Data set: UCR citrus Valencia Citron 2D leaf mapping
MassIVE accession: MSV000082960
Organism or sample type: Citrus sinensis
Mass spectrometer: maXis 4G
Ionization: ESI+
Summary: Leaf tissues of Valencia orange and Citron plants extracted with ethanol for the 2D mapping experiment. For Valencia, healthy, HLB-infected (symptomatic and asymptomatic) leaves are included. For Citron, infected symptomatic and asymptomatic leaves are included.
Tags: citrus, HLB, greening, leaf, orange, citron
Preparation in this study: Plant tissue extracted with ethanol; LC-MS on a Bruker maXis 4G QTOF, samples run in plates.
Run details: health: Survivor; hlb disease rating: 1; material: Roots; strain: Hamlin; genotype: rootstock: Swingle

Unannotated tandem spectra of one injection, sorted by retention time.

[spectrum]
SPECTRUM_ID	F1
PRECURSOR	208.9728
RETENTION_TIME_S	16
Product m/z           Relative intensity
-------------------------------------------
94.928                5
140.024               10
155.028               10
162.005               7
164.023               10
170.035               20
172.029               14
177.005               5
178.036               11
182.037               13
191.936               6
192.113               9
200.048               17
201.007               5
207.005               4
208.975               100

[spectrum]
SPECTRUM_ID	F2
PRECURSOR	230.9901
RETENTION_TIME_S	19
Product m/z           Relative intensity
-------------------------------------------
115.063               20
116.070               22
122.094               18
127.034               100
131.974               29
143.032               18
153.015               24
157.005               19
160.049               20
172.095               21
175.039               19
176.042               31
186.108               87
187.073               22
189.003               20
189.057               25
229.155               52
230.992               52

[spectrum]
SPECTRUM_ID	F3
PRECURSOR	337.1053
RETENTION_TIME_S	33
Product m/z           Relative intensity
-------------------------------------------
121.024               5
139.061               7
158.973               4
175.098               5
187.041               6
205.027               3
230.198               7
263.081               12
291.065               5
292.075               4
319.051               5
322.128               9
337.109               100

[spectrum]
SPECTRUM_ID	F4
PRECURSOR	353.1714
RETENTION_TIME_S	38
Product m/z           Relative intensity
-------------------------------------------
123.042               6
132.045               7
132.085               6
133.065               6
141.087               6
143.002               5
147.067               5
148.078               32
160.076               100
161.016               5
192.115               5
206.884               5
237.924               8
310.132               11
322.126               26
330.067               5
335.041               7
353.167               73

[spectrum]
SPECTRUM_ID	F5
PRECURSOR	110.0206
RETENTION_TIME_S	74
Product m/z           Relative intensity
-------------------------------------------
87.004                100
96.010                46
98.015                7
99.012                52
106.011               13

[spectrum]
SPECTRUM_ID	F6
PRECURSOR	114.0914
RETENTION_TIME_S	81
Product m/z           Relative intensity
-------------------------------------------
90.950                9
114.092               100

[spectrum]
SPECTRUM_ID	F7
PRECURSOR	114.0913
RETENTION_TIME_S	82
Product m/z           Relative intensity
-------------------------------------------
100.940               29
114.092               100

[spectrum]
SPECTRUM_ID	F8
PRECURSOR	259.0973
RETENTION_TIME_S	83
Product m/z           Relative intensity
-------------------------------------------
84.043                2
86.096                2
130.051               2
132.101               9
177.061               2
189.061               5
198.117               3
203.039               2
205.051               5
206.061               2
213.046               2
227.069               6
229.050               21
230.064               3
231.080               2
242.099               3
244.067               2
259.096               100

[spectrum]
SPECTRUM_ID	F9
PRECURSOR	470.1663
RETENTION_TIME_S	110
Product m/z           Relative intensity
-------------------------------------------
131.107               11
147.045               13
162.134               7
176.070               100
177.052               9
177.074               13
207.136               7
222.074               11
245.067               8
288.125               14
289.056               63
291.055               8
397.198               6
407.130               6
425.147               7
437.049               6
467.188               60
468.189               39

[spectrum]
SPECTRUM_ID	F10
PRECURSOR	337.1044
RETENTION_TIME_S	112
Product m/z           Relative intensity
-------------------------------------------
84.080                6
120.999               7
147.029               7
147.043               13
155.049               5
177.046               5
178.059               5
178.914               5
186.008               6
187.146               6
258.978               5
276.188               6
282.967               7
317.136               7
318.134               6
329.199               6
333.105               5
337.103               100

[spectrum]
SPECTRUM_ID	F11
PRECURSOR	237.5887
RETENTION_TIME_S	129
Product m/z           Relative intensity
-------------------------------------------
127.033               38
143.028               2
147.043               5
171.026               2
175.040               27
176.042               3
186.106               32
187.036               3
203.070               100
204.073               11
230.097               57
231.099               9
232.092               4

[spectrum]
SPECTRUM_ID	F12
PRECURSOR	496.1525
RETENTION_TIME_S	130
Product m/z           Relative intensity
-------------------------------------------
135.084               4
147.098               4
149.014               7
164.001               8
165.008               8
177.038               5
192.055               35
213.089               5
235.172               6
393.091               34
394.088               5
409.031               9
409.084               63
410.082               14
411.085               7
422.113               19
423.120               8
496.151               100

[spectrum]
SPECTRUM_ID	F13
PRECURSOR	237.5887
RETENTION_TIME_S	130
Product m/z           Relative intensity
-------------------------------------------
107.050               4
126.026               7
127.032               43
129.029               7
147.040               5
171.026               6
171.075               3
175.038               22
186.105               46
187.040               7
187.113               10
195.084               3
203.039               8
203.071               100
204.074               13
215.072               3
230.096               58
231.097               7

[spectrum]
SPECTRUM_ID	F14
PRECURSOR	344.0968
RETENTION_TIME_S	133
Product m/z           Relative intensity
-------------------------------------------
116.075               4
134.060               100
135.063               12
147.110               3
163.072               6
174.992               4
181.043               7
189.078               4
221.114               3
240.053               4
270.031               3
302.077               4
303.919               4
322.197               6
325.083               4
327.022               4
341.972               4
344.094               14

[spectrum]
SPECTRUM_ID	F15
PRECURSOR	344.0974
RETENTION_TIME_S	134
Product m/z           Relative intensity
-------------------------------------------
119.053               6
133.837               5
134.059               100
154.997               6
163.075               12
175.038               9
181.049               13
182.130               6
203.058               7
231.104               5
255.035               5
283.043               7
284.188               7
293.079               6
305.029               7
326.050               7
331.868               6
344.099               16

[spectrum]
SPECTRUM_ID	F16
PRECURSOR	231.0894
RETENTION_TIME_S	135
Product m/z           Relative intensity
-------------------------------------------
148.048               43
153.066               66
158.079               51
159.048               62
160.049               100
164.076               60
186.065               87
188.078               62
190.076               81
198.062               40
201.076               70
208.958               40
210.069               66
223.099               77
229.064               79

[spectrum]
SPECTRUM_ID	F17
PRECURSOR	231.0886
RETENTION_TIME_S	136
Product m/z           Relative intensity
-------------------------------------------
120.053               41
127.034               65
157.069               70
162.100               33
167.039               40
168.102               32
170.064               40
176.041               63
176.986               32
182.088               48
187.067               49
192.068               35
194.059               100
207.028               37
212.075               62
214.054               59
214.097               37
229.084               33

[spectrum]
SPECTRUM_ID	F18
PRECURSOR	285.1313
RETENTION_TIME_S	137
Product m/z           Relative intensity
-------------------------------------------
80.936                5
98.066                7
119.083               5
122.028               6
147.116               6
162.025               6
186.056               6
198.050               5
203.040               5
211.067               5
215.033               5
231.050               5
234.036               5
238.050               9
263.099               6
267.107               5
272.094               6
285.131               100

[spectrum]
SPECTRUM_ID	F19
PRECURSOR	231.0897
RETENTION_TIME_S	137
Product m/z           Relative intensity
-------------------------------------------
109.099               45
130.046               36
140.037               37
142.082               39
147.045               39
156.091               55
157.066               34
175.038               87
176.039               100
176.980               46
185.055               43
187.042               39
190.066               52
197.013               39
199.135               48
207.053               45
228.087               41
229.098               77

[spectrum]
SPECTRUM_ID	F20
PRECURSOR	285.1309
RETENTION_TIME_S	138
Product m/z           Relative intensity
-------------------------------------------
147.031               22
159.063               22
161.009               21
164.030               46
199.070               24
215.036               22
215.064               22
221.042               26
225.153               19
232.084               22
235.135               22
242.043               22
245.083               19
245.191               19
255.751               23
258.077               30
266.218               21
285.130               100

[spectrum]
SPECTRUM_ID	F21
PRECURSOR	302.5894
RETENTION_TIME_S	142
Product m/z           Relative intensity
-------------------------------------------
105.033               89
112.997               29
177.006               36
200.054               33
201.012               31
202.012               40
219.014               37
222.076               36
224.105               75
237.027               64
238.032               27
259.092               79
279.040               100
283.027               26
297.055               27
298.071               69
299.080               69
301.067               26

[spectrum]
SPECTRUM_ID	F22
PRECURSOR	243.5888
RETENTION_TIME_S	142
Product m/z           Relative intensity
-------------------------------------------
95.084                11
105.034               100
106.040               10
115.055               13
121.067               13
158.998               9
159.044               25
173.060               9
177.056               9
185.062               13
186.031               11
190.060               16
219.001               9
219.869               9
224.107               69
225.116               24
227.093               14
233.048               10

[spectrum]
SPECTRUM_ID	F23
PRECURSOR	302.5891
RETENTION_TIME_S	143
Product m/z           Relative intensity
-------------------------------------------
98.976                32
105.035               72
121.063               36
159.080               46
161.020               29
167.027               34
177.049               26
200.043               77
219.018               61
220.791               31
224.075               27
224.104               65
225.111               32
237.032               36
259.099               100
279.034               65
297.050               29
298.068               65

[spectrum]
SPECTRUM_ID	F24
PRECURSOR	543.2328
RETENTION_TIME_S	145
Product m/z           Relative intensity
-------------------------------------------
160.074               18
165.089               7
203.100               7
205.050               7
205.132               12
207.066               8
217.096               7
229.085               12
247.136               11
248.090               7
314.080               9
321.090               9
370.121               8
371.203               9
498.494               16
507.501               22
519.001               7
543.230               100

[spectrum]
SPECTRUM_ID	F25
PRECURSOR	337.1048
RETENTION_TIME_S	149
Product m/z           Relative intensity
-------------------------------------------
141.987               3
143.118               4
145.027               3
148.051               3
171.061               5
177.056               11
217.868               5
224.085               4
225.005               3
235.100               6
251.058               3
292.008               4
293.072               5
305.033               5
309.093               4
324.070               5
329.985               5
337.105               100

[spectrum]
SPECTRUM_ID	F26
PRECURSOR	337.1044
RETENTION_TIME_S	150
Product m/z           Relative intensity
-------------------------------------------
85.031                3
119.083               4
129.099               4
135.121               5
145.029               4
148.043               4
175.035               4
177.055               13
179.104               3
191.063               3
194.036               4
197.091               5
203.025               3
207.071               3
226.093               4
247.120               3
262.078               5
337.106               100

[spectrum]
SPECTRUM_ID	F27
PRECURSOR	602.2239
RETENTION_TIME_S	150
Product m/z           Relative intensity
-------------------------------------------
121.066               6
185.091               6
189.077               11
190.086               18
191.077               10
193.045               6
207.064               11
216.094               11
232.985               6
234.113               100
245.080               6
353.129               6
396.168               7
397.078               6
397.165               8
555.202               6
599.226               7
602.228               60

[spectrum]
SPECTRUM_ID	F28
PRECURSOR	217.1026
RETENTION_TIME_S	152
Product m/z           Relative intensity
-------------------------------------------
93.069                4
103.040               2
103.055               7
106.065               3
116.050               5
121.065               100
122.069               4
131.052               2
133.924               2
134.060               94
135.060               6
143.083               2
152.068               4
170.043               3
180.044               2
202.034               2
209.087               3
217.102               9

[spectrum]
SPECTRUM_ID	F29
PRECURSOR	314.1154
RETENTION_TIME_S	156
Product m/z           Relative intensity
-------------------------------------------
115.041               7
140.043               11
149.062               100
150.063               12
151.040               9
175.033               8
175.074               13
179.071               7
181.163               8
184.075               13
231.205               10
245.092               7
265.060               9
282.092               15
284.095               9
293.148               10
298.052               8
299.097               7

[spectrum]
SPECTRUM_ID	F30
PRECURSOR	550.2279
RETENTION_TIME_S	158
Product m/z           Relative intensity
-------------------------------------------
83.087                3
105.018               3
105.034               16
131.049               3
203.068               3
207.066               5
218.171               3
224.107               100
225.111               12
242.119               54
243.121               14
247.093               3
281.114               3
399.127               3
404.165               10
504.201               4
527.490               3
548.179               3

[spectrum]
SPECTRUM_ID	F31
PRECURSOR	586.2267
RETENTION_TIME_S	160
Product m/z           Relative intensity
-------------------------------------------
147.044               3
174.090               5
175.039               9
200.106               5
207.065               14
208.069               4
218.117               15
228.099               3
229.110               2
242.119               2
260.130               2
336.149               2
337.104               2
362.164               3
380.170               62
381.173               12
382.172               4
586.230               100

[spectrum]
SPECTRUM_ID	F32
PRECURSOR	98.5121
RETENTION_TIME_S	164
Product m/z           Relative intensity
-------------------------------------------
87.003                11
89.505                15
96.009                43
98.511                100

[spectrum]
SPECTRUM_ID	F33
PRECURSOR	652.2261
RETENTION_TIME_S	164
Product m/z           Relative intensity
-------------------------------------------
105.031               14
163.075               8
177.055               10
206.080               8
224.106               100
225.115               20
229.087               6
242.118               56
243.112               9
327.162               7
329.160               7
337.100               32
355.115               7
373.141               7
386.140               8
469.142               7
490.185               16
650.274               6

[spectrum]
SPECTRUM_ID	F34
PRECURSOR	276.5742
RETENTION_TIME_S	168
Product m/z           Relative intensity
-------------------------------------------
98.978                8
119.050               16
124.988               8
143.002               11
147.046               21
148.047               6
161.014               13
175.039               55
185.010               11
203.022               37
207.066               100
221.036               22
222.048               33
231.059               9
247.054               6
256.059               31
263.044               7
265.065               15

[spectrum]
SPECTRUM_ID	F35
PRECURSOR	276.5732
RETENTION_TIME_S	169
Product m/z           Relative intensity
-------------------------------------------
119.050               15
143.000               12
147.044               11
161.014               11
175.040               29
179.022               15
203.023               16
203.080               7
204.026               9
207.065               100
213.047               9
221.031               23
222.046               11
231.052               8
242.060               9
256.062               27
263.035               12
265.065               21

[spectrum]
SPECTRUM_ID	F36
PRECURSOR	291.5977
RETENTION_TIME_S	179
Product m/z           Relative intensity
-------------------------------------------
98.978                15
106.036               18
118.038               14
132.958               13
157.078               20
168.051               17
175.066               20
201.006               16
201.057               17
223.037               15
231.067               27
242.057               15
257.057               13
258.062               21
272.055               14
272.131               14
280.088               100
281.092               30

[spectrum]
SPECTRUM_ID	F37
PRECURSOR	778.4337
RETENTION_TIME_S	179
Product m/z           Relative intensity
-------------------------------------------
135.059               2
181.047               2
194.160               2
212.139               4
237.133               2
244.108               3
254.160               2
265.153               3
306.179               3
309.190               3
334.184               2
494.265               2
662.372               2
679.413               2
706.425               2
733.416               2
750.434               2
778.434               100

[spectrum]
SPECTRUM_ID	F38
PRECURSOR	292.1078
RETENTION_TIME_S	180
Product m/z           Relative intensity
-------------------------------------------
135.058               4
136.058               5
142.055               4
144.963               5
157.079               15
158.076               8
178.025               9
203.039               4
206.060               4
211.014               4
221.015               5
221.045               18
230.123               5
251.069               5
269.075               6
280.093               13
290.112               4
292.109               100

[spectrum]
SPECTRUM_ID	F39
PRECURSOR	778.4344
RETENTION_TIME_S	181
Product m/z           Relative intensity
-------------------------------------------
161.103               4
207.066               5
275.103               4
332.132               4
334.180               5
334.198               7
335.201               4
339.091               7
390.118               4
447.107               5
495.160               5
499.770               5
509.293               4
560.160               4
694.021               4
721.363               4
761.398               4
778.431               100

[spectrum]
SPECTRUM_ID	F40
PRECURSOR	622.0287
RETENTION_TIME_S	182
Product m/z           Relative intensity
-------------------------------------------
179.091               7
207.067               25
219.123               10
222.099               7
244.138               10
249.064               9
275.041               7
291.944               7
307.076               15
365.170               8
451.291               9
459.237               10
460.239               8
474.236               7
477.991               8
619.250               8
620.274               10
622.029               100

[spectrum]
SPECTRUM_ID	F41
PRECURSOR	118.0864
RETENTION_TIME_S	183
Product m/z           Relative intensity
-------------------------------------------
117.071               11
118.056               5
118.086               100

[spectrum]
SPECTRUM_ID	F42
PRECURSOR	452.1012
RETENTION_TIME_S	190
Product m/z           Relative intensity
-------------------------------------------
175.037               10
176.043               7
187.040               11
203.071               100
204.075               24
205.078               5
205.124               4
207.065               4
215.071               5
245.080               55
246.095               6
247.093               8
288.088               16
289.093               4
311.152               5
444.271               4
450.143               4
452.106               8

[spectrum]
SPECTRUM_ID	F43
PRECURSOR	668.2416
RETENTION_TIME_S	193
Product m/z           Relative intensity
-------------------------------------------
183.128               5
207.069               5
248.925               5
467.240               7
485.249               5
509.250               11
527.267               32
528.260               9
543.285               9
545.274               15
546.296               5
559.278               8
569.277               92
570.276               19
571.285               14
587.284               100
588.285               32
622.030               12

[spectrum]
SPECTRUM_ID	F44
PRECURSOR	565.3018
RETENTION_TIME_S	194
Product m/z           Relative intensity
-------------------------------------------
109.027               5
137.027               4
137.059               6
147.116               4
165.055               28
175.036               16
207.028               4
207.066               100
208.065               13
229.085               4
241.179               4
337.104               5
351.103               6
363.246               4
369.117               11
427.243               7
428.230               5
563.200               4

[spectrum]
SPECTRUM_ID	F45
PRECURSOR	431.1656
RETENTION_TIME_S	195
Product m/z           Relative intensity
-------------------------------------------
123.044               2
153.067               11
168.090               3
183.114               100
184.116               12
233.114               3
235.112               3
382.183               2
431.169               10

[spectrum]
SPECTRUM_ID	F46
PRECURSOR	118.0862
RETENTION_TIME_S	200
Product m/z           Relative intensity
-------------------------------------------
117.014               10
117.073               9
117.918               4
118.085               100
118.122               11

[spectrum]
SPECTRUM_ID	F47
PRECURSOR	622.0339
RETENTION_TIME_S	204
Product m/z           Relative intensity
-------------------------------------------
147.044               10
151.042               8
203.065               8
207.063               25
229.090               7
260.096               7
291.101               8
307.144               7
323.197               9
333.126               7
407.236               7
443.243               22
461.250               15
461.313               7
540.021               8
619.190               8
619.219               7
622.027               100

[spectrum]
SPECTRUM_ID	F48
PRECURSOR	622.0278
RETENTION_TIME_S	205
Product m/z           Relative intensity
-------------------------------------------
207.064               36
226.990               6
245.939               6
247.940               9
249.065               6
259.074               6
269.941               7
271.151               6
274.935               6
281.094               7
325.203               7
369.117               8
443.232               8
461.255               12
506.120               11
515.316               6
540.007               8
622.030               100

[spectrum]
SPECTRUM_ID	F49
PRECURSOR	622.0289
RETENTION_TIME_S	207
Product m/z           Relative intensity
-------------------------------------------
151.044               8
175.045               8
206.127               10
207.068               38
252.123               10
267.100               10
295.093               9
355.115               14
369.114               17
370.075               28
371.073               11
372.086               15
402.209               9
459.126               34
460.125               8
461.122               11
540.014               8
622.032               100

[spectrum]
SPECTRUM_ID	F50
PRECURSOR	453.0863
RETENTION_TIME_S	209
Product m/z           Relative intensity
-------------------------------------------
175.039               9
187.039               10
203.070               100
204.074               15
245.081               37
246.084               4
453.083               5

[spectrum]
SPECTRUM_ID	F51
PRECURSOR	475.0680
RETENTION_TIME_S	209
Product m/z           Relative intensity
-------------------------------------------
159.051               6
175.044               7
191.048               6
203.069               38
205.092               8
229.087               14
231.101               7
245.101               10
267.062               30
269.188               6
285.074               10
286.090               6
353.825               9
371.056               10
381.053               7
449.040               7
472.144               7
475.066               100

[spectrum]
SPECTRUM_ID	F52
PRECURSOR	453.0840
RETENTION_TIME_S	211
Product m/z           Relative intensity
-------------------------------------------
143.037               15
187.041               18
203.068               82
204.070               20
216.077               18
216.101               53
218.846               12
229.085               12
233.115               12
245.076               52
255.143               17
255.171               15
273.065               16
288.087               100
289.084               35
374.147               16
392.877               14
450.148               13

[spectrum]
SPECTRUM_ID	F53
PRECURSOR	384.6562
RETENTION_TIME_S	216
Product m/z           Relative intensity
-------------------------------------------
121.101               7
154.000               6
161.064               8
163.120               7
190.122               9
221.080               17
251.059               7
266.099               7
267.113               7
313.112               6
334.129               9
353.134               11
362.067               6
363.142               31
375.652               30
376.154               10
383.139               10
384.654               100

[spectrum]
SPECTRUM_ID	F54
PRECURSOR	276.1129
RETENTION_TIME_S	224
Product m/z           Relative intensity
-------------------------------------------
119.034               1
142.053               3
157.076               13
159.057               6
160.059               2
169.054               2
175.047               2
228.946               2
247.076               1
252.961               2
261.087               1
274.148               2
276.113               100

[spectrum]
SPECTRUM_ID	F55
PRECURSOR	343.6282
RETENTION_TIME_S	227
Product m/z           Relative intensity
-------------------------------------------
105.029               22
109.083               18
163.078               24
213.042               17
214.064               17
227.055               16
256.086               21
258.038               35
272.059               22
288.083               40
293.104               22
296.053               19
299.791               18
300.050               16
300.921               16
301.053               24
316.081               100
329.085               33

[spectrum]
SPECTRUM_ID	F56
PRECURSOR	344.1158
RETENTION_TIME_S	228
Product m/z           Relative intensity
-------------------------------------------
143.081               8
151.119               12
170.075               8
187.112               8
221.114               8
250.110               9
255.869               10
258.038               48
272.070               8
283.053               13
288.091               13
298.107               10
300.048               14
301.055               24
316.082               18
328.054               9
328.081               10
344.112               100

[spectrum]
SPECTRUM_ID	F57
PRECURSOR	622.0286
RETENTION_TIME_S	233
Product m/z           Relative intensity
-------------------------------------------
135.007               7
145.061               7
181.080               6
201.084               8
217.073               6
227.087               6
228.093               6
247.065               7
287.945               11
365.139               7
369.120               8
371.969               6
413.971               7
457.211               7
459.130               6
519.691               6
558.456               6
622.029               100

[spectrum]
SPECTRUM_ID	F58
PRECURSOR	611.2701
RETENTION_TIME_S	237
Product m/z           Relative intensity
-------------------------------------------
147.041               15
175.035               25
199.045               13
207.063               100
208.067               18
209.098               14
221.141               9
259.171               9
349.140               43
350.137               12
353.115               12
365.139               11
369.113               14
374.181               10
387.191               9
431.165               9
452.213               12
488.252               13

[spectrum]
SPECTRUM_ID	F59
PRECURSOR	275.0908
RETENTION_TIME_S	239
Product m/z           Relative intensity
-------------------------------------------
145.064               13
158.069               10
173.094               11
177.054               10
201.093               11
203.092               12
205.051               100
206.052               23
213.047               11
215.117               15
219.069               10
229.096               17
234.947               11
242.064               26
256.126               12
257.081               64
261.117               13
275.088               76

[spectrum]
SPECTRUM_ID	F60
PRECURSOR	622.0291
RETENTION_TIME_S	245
Product m/z           Relative intensity
-------------------------------------------
166.920               11
181.097               9
207.068               16
232.922               8
309.959               15
324.093               9
327.145               8
329.147               14
365.134               13
396.086               9
403.123               12
431.272               9
442.275               9
459.122               9
507.174               9
558.017               12
603.113               8
622.032               100

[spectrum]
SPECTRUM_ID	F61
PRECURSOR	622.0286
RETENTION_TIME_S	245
Product m/z           Relative intensity
-------------------------------------------
193.049               9
199.146               9
207.064               14
235.166               12
237.190               11
254.919               9
283.074               9
308.944               10
354.090               11
379.106               9
379.144               10
380.192               9
393.961               10
416.008               9
427.311               9
466.767               9
620.154               9
622.035               100

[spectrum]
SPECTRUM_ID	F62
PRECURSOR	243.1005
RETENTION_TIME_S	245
Product m/z           Relative intensity
-------------------------------------------
97.067                32
138.026               44
161.055               31
171.080               46
173.058               37
177.978               47
186.933               36
189.060               100
190.058               34
196.964               37
199.037               44
202.040               41
204.042               46
214.030               34
215.030               31
215.075               54
218.987               36
240.061               44

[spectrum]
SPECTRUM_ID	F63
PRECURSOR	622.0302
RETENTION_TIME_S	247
Product m/z           Relative intensity
-------------------------------------------
95.087                12
167.107               10
212.919               10
227.992               11
283.131               12
296.124               10
337.109               17
339.184               12
341.211               12
349.209               12
353.212               13
379.257               14
399.222               14
441.227               12
459.229               21
460.236               14
540.012               20
622.032               100

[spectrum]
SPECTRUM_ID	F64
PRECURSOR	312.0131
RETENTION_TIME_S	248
Product m/z           Relative intensity
-------------------------------------------
149.060               57
175.974               18
177.132               13
184.018               9
190.916               10
216.941               9
220.080               10
224.092               12
233.099               13
239.159               9
249.034               11
269.068               9
281.112               13
288.016               9
300.694               12
301.001               10
308.940               9
312.016               100

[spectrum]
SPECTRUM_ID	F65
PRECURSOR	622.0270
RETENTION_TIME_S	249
Product m/z           Relative intensity
-------------------------------------------
185.949               9
213.095               8
245.935               12
248.916               10
265.063               7
278.180               7
289.943               10
331.945               13
337.103               38
355.211               7
365.137               8
393.963               9
395.246               8
411.987               10
460.236               10
509.211               7
573.267               7
622.026               100

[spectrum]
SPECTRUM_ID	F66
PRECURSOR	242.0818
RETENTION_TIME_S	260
Product m/z           Relative intensity
-------------------------------------------
115.055               7
130.835               8
133.099               7
147.050               8
156.998               8
175.038               8
177.128               8
177.976               8
187.041               8
189.053               17
189.096               6
200.051               6
201.108               6
215.109               6
221.032               7
226.179               8
227.056               18
242.084               100

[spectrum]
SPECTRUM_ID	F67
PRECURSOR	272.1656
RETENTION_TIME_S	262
Product m/z           Relative intensity
-------------------------------------------
116.979               7
122.059               11
135.003               8
175.030               8
188.069               39
189.031               10
189.056               10
203.092               8
204.102               8
215.050               9
215.076               15
226.055               9
233.040               11
256.115               11
257.064               100
257.105               8
258.065               14
258.113               13

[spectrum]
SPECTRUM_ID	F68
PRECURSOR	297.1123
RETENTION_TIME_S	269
Product m/z           Relative intensity
-------------------------------------------
139.041               6
143.045               8
155.085               8
173.125               12
175.042               14
198.128               11
210.100               9
210.126               5
211.055               9
231.106               19
233.129               9
243.109               7
257.068               9
268.941               8
279.234               7
286.918               7
291.955               11
297.112               100

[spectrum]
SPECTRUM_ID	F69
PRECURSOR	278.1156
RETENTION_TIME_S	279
Product m/z           Relative intensity
-------------------------------------------
97.101                5
121.025               14
133.028               4
134.937               7
166.048               33
167.054               5
174.099               7
200.021               5
213.043               6
213.923               3
220.084               4
231.056               4
247.040               5
255.040               6
263.126               4
269.064               4
278.112               100

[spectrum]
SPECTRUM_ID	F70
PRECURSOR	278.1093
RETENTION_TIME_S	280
Product m/z           Relative intensity
-------------------------------------------
113.060               33
121.004               6
121.030               22
138.057               6
139.112               7
145.061               8
148.039               11
165.966               9
166.018               5
166.051               100
167.052               5
198.060               5
212.072               6
229.960               5
237.078               4
246.069               6
259.106               13
278.111               62

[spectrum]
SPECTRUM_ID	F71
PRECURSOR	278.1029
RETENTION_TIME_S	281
Product m/z           Relative intensity
-------------------------------------------
81.033                7
82.036                5
113.064               21
121.029               27
133.028               4
165.976               3
166.050               100
167.030               4
167.052               19
187.062               4
203.036               5
214.961               4
231.936               3
246.071               6
254.023               3
254.077               3
254.954               3
278.103               30

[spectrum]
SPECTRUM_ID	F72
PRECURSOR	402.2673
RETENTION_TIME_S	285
Product m/z           Relative intensity
-------------------------------------------
136.996               6
137.026               100
138.031               5
139.020               6
149.135               7
163.150               11
172.083               7
175.145               5
203.181               15
221.191               5
269.984               6
272.057               5
281.993               7
300.078               5
309.202               5
313.133               5
350.073               8
372.163               5

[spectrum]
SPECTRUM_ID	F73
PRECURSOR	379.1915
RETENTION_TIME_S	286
Product m/z           Relative intensity
-------------------------------------------
95.010                8
116.922               8
157.099               6
158.944               7
159.008               100
175.040               6
205.190               8
207.041               9
229.085               6
247.057               8
250.062               8
259.090               6
292.893               6
303.024               11
313.142               7
314.150               7
355.098               8
374.066               7

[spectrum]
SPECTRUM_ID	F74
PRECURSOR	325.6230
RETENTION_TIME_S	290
Product m/z           Relative intensity
-------------------------------------------
103.056               24
139.078               21
211.074               29
227.071               21
237.015               34
239.066               67
241.048               40
243.091               44
256.069               34
271.094               41
282.096               50
283.264               24
292.920               22
297.112               100
298.111               20
302.082               37
308.164               31
309.153               27
